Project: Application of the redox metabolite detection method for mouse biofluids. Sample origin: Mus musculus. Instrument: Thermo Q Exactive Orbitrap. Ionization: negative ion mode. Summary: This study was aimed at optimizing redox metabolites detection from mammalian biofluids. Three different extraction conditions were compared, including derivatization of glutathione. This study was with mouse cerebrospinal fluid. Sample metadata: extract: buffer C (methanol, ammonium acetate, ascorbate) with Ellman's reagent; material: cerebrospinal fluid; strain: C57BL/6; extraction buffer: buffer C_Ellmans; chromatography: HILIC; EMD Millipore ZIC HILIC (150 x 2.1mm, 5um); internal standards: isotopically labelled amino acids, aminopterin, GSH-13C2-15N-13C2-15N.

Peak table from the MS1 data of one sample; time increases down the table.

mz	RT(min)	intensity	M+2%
394.754	5.83	8.7e4	-
312.173	5.83	7.6e4	-
460.903	5.83	7.0e4	-
90.972	5.83	6.9e4	-
338.958	5.83	6.7e4	-
118.041	5.83	6.3e4	-
555.022	5.83	6.1e4	-
122.033	5.83	5.8e4	-
165.997	5.86	1.4e5	-
288.042	5.86	9.1e4	-
396.997	5.86	5.4e4	-
307.004	5.88	1.2e5	-
213.983	5.88	8.5e4	-
91.029	5.88	6.1e4	-
144.111	5.91	6.7e4	-
98.025	5.91	6.4e4	-
207.052	5.91	5.4e4	-
395.016	5.93	1.9e5	-
277.997	5.93	1.3e5	-
394.909	5.93	9.4e4	-
258.000	5.93	7.9e4	-
156.031	5.93	6.0e4	-
142.999	5.96	9.4e5	-
383.969	5.96	5.8e4	-
485.207	5.96	5.5e4	-
112.988	5.98	1.1e6	-
85.030	5.98	9.7e5	-
394.988	5.98	8.7e5	-
138.020	5.98	7.1e5	-
178.993	5.98	5.8e5	-
394.932	5.98	4.6e5	-
137.105	5.98	4.0e5	-
594.980	5.98	3.8e5	-
587.998	5.98	2.8e5	-
321.986	5.98	2.4e5	-
257.995	5.98	2.2e5	-
458.911	5.98	2.0e5	-
227.005	5.98	2.0e5	-
395.996	5.98	2.0e5	-
365.976	5.98	1.7e5	-
150.002	5.98	1.5e5	-
351.980	5.98	1.4e5	-
292.965	5.98	1.4e5	-
395.175	5.98	1.4e5	-
262.989	5.98	1.4e5	-
307.005	5.98	1.2e5	-
394.917	5.98	1.2e5	-
233.982	5.98	1.1e5	-
199.011	5.98	1.1e5	-
171.988	5.98	1.1e5	-
87.997	5.98	1.1e5	-
229.959	5.98	1.0e5	-
381.971	5.98	1.0e5	-
395.942	5.98	1.0e5	-
135.987	5.98	1.0e5	-
257.964	5.98	9.7e4	-
274.981	5.98	8.9e4	-
429.938	5.98	8.5e4	-
277.944	5.98	8.1e4	-
84.009	5.98	8.0e4	-
212.003	5.98	6.7e4	-
135.046	5.98	6.7e4	-
245.982	5.98	6.6e4	-
208.986	5.98	6.4e4	-
223.029	5.98	6.1e4	-
152.036	5.98	6.0e4	-
352.992	5.98	5.7e4	-
198.015	5.98	5.4e4	-
102.020	6.01	6.4e5	-
612.950	6.01	9.7e4	-
255.014	6.01	6.5e4	-
135.030	6.03	3.5e5	-
200.021	6.03	1.1e5	-
205.160	6.03	5.5e4	-
593.984	6.05	6.7e4	-
83.014	6.06	5.0e5	-
265.149	6.06	3.4e5	-
294.995	6.06	2.4e5	-
373.025	6.06	2.3e5	-
153.992	6.06	1.7e5	-
394.925	6.06	1.7e5	-
415.011	6.06	1.4e5	-
267.074	6.06	1.2e5	-
457.176	6.06	1.1e5	-
400.034	6.06	9.2e4	-
255.020	6.06	8.6e4	-
137.967	6.06	6.4e4	-
418.944	6.06	6.4e4	-
293.999	6.06	6.3e4	-
234.035	6.08	2.4e5	-
154.015	6.08	2.2e5	-
172.026	6.08	1.6e5	-
193.025	6.08	1.3e5	-
517.214	6.08	1.2e5	-
112.004	6.08	8.5e4	-
181.013	6.08	7.8e4	-
379.008	6.08	6.8e4	-
275.042	6.08	5.6e4	-
157.124	6.11	6.6e5	-
348.031	6.11	1.7e5	-
